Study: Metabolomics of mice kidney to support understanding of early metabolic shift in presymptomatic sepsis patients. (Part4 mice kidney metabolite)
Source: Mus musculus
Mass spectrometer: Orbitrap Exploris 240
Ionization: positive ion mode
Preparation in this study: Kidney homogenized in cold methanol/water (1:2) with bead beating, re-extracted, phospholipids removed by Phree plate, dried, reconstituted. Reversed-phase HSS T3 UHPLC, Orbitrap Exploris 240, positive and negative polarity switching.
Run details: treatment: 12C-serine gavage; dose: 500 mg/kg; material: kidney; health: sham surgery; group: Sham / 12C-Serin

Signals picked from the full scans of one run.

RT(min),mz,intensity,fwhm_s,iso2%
7.27,603.670,5.8e6,3,-
7.27,905.002,3.5e6,3,-
7.27,161.096,2.6e6,3,-
7.28,211.094,3.0e6,3,-
7.28,532.327,2.2e6,3,-
7.30,367.238,2.1e6,3,-
7.32,163.133,1.3e7,3,-
7.32,107.070,6.2e6,3,-
7.32,89.060,4.1e6,3,-
7.32,227.125,2.0e6,3,-
7.32,172.133,1.9e6,4,-
7.38,171.149,2.3e7,3,-
7.38,322.210,3.7e6,3,-
7.38,300.228,3.1e6,3,-
7.38,255.207,2.3e6,3,-
7.38,255.065,2.0e6,3,-
7.39,200.165,5.5e6,3,-
7.39,254.173,2.9e6,3,-
7.40,243.088,3.2e6,3,-
7.40,265.070,1.9e6,3,-
7.44,350.181,1.9e6,3,-
7.49,771.036,4.2e7,3,-
7.49,770.836,3.9e7,3,-
7.49,771.237,3.0e7,3,-
7.49,642.698,2.9e7,3,-
7.49,642.531,2.8e7,3,-
7.49,771.438,2.0e7,3,-
7.49,770.636,1.7e7,3,-
7.49,643.032,1.5e7,3,-
7.49,642.364,1.2e7,3,-
7.49,963.543,4.3e6,3,-
7.49,963.293,3.6e6,2,-
7.49,775.432,2.8e6,3,-
7.49,551.028,2.4e6,3,-
7.49,775.232,2.4e6,3,-
7.49,775.634,2.1e6,3,-
7.55,187.126,9.3e6,3,-
7.57,214.090,6.4e6,3,-
7.58,214.180,2.0e6,3,-
7.59,364.197,7.8e6,3,-
7.59,369.152,4.4e6,3,-
7.59,287.149,2.3e6,3,-
7.60,798.957,3.0e6,3,-
7.60,798.867,2.5e6,3,-
7.60,799.047,2.4e6,3,-
7.60,798.776,2.4e6,2,-
7.60,878.853,2.1e6,3,-
7.60,878.752,2.0e6,3,-
7.60,878.551,2.0e6,3,-
7.65,246.243,5.5e6,3,-
7.65,820.054,2.4e6,3,-
7.65,820.253,1.8e6,3,-
7.66,87.044,3.3e6,3,-
7.66,683.546,2.8e6,3,-
7.66,683.379,1.9e6,3,-
7.66,819.854,1.8e6,3,-
7.67,332.161,2.3e6,3,-
7.72,266.173,4.3e6,3,-
7.73,226.180,1.3e7,3,-
7.73,244.191,5.1e6,3,-
7.76,228.196,7.1e7,3,1
7.76,163.112,4.1e7,3,-
7.76,282.204,2.7e7,4,-
7.76,250.178,1.9e7,3,-
7.76,135.080,6.8e6,3,-
7.76,211.169,6.2e6,3,-
7.76,193.159,6.1e6,3,-
7.76,107.049,4.1e6,3,-
7.76,175.148,3.8e6,3,-
7.76,810.691,3.4e6,3,-
7.76,891.557,3.3e6,3,-
7.76,891.659,3.3e6,3,-
7.76,229.180,2.7e6,4,-
7.76,810.780,2.2e6,4,-
7.76,810.418,2.2e6,3,-
7.76,891.458,2.2e6,3,-
7.76,202.078,2.1e6,35,-
7.76,266.152,1.9e6,3,-
7.77,810.598,3.1e6,3,-
7.77,810.508,2.9e6,3,-
7.77,891.758,2.1e6,3,-
7.83,223.064,2.8e7,3,-
7.83,87.080,2.5e7,10,-
7.83,263.056,6.0e6,3,-
7.83,224.062,3.6e6,3,-
7.83,225.061,2.8e6,3,-
7.83,448.218,1.9e6,3,-
7.86,158.154,4.8e6,3,-
7.87,87.080,2.6e7,3,-
7.88,327.008,1.8e7,3,93
7.88,251.000,5.9e6,3,-
7.88,331.002,5.1e6,3,-
7.88,252.997,3.7e6,3,-
7.90,73.065,8.2e6,69,-
7.91,393.286,1.1e7,3,-
7.91,376.260,3.9e6,3,-
7.98,239.162,6.0e6,3,-
7.98,83.085,4.9e6,3,-
7.98,199.169,4.1e6,3,-
8.01,72.081,5.5e6,65,-
8.02,274.274,3.2e7,3,1
8.03,338.342,9.6e6,20,-
8.03,360.324,3.1e6,20,-
8.08,87.080,3.0e7,24,-
8.08,415.212,1.9e7,3,4
8.08,432.238,1.1e7,3,4
8.13,287.269,8.6e6,3,-
8.13,231.159,3.1e6,3,-
8.14,288.290,3.8e6,3,-
8.14,227.164,2.0e6,4,-
8.15,191.143,7.6e6,3,-
8.15,256.227,2.5e6,3,-
8.16,172.170,2.0e6,3,-
8.18,101.096,6.1e6,13,-
8.22,279.102,1.3e7,4,2
8.22,251.070,3.1e6,4,-
8.23,101.096,6.0e6,3,-
8.26,325.144,5.3e6,3,-
8.27,223.064,7.4e6,3,-
8.27,535.335,1.9e6,3,-
8.27,513.322,1.9e6,3,-
8.28,288.253,6.5e6,3,-
8.28,297.083,3.4e6,3,-
8.34,579.362,3.6e6,3,-
8.34,601.375,3.0e6,4,-
8.34,623.388,2.2e6,3,-
8.35,535.335,4.1e6,3,-
8.35,557.348,4.1e6,3,-
8.35,513.322,3.9e6,3,-
8.36,101.096,5.7e6,4,-
8.36,491.309,3.5e6,4,-
8.36,469.296,3.2e6,3,-
8.36,327.078,2.4e6,3,-
8.37,447.283,2.2e6,3,-
8.38,700.427,2.1e6,3,-
8.38,656.401,2.1e6,3,-
8.38,744.454,2.0e6,3,12
8.42,345.275,3.0e6,3,-
8.44,239.164,1.9e6,3,-
8.47,87.080,2.4e7,4,-
8.48,324.275,2.9e6,4,-
8.49,343.296,3.8e6,3,-
8.53,299.162,3.3e6,4,-
8.53,161.096,2.7e6,4,-
8.53,277.180,2.7e6,4,-
8.53,354.285,2.1e6,3,-
8.64,302.305,4.0e6,3,-
8.67,245.175,6.3e6,3,-
8.67,101.096,4.8e6,5,-
8.67,115.039,4.6e6,3,-
8.67,171.102,3.1e6,3,-
8.71,87.080,2.5e7,3,-
8.77,249.185,3.1e6,4,-
8.78,101.096,5.3e6,15,-
8.81,430.346,3.8e8,4,5
8.81,842.659,1.8e8,3,16
8.81,825.633,5.0e7,3,15
8.81,377.299,4.2e7,4,4
8.81,847.615,3.0e7,3,15
8.81,359.288,1.3e7,4,-
8.81,435.302,1.2e7,5,6
8.81,395.309,9.1e6,4,5
8.81,358.282,8.2e6,4,-
8.81,93.630,8.1e6,3,-
8.81,93.741,4.3e6,3,-
8.81,202.078,4.0e6,3,-
8.81,841.653,3.6e6,3,-
8.81,429.340,3.1e6,4,-
8.81,879.551,2.3e6,3,16
8.81,91.738,2.0e6,3,-
8.81,863.586,2.0e6,4,-
8.81,467.239,1.9e6,4,-
8.81,540.269,1.8e6,4,-
8.81,376.293,1.8e6,3,-
8.82,87.080,2.9e7,7,-
8.82,315.301,1.9e6,3,-
8.83,783.553,1.9e6,3,-
8.84,331.248,1.2e7,3,2
8.86,371.241,1.6e7,3,-
8.86,313.144,7.1e6,3,-
8.86,91.054,3.6e6,3,-
8.87,205.086,5.0e6,4,-
8.88,149.023,7.6e6,4,-
8.88,279.159,6.2e6,4,-
8.89,244.227,5.5e6,3,-
8.93,259.190,4.8e6,4,-
8.94,200.201,1.1e7,4,-
8.94,389.112,3.8e6,3,17
8.94,297.082,3.2e6,4,-
8.98,149.023,1.7e7,4,-
8.98,279.159,1.3e7,4,2
8.98,205.086,1.3e7,3,-
8.98,163.039,4.6e6,3,-
8.98,301.141,4.0e6,3,-
9.01,185.117,2.1e6,4,-
9.02,87.080,2.5e7,3,-
9.04,101.096,5.2e6,7,-
9.05,297.204,3.2e6,4,-
9.06,257.211,4.2e6,5,-
9.06,191.086,2.5e6,3,-
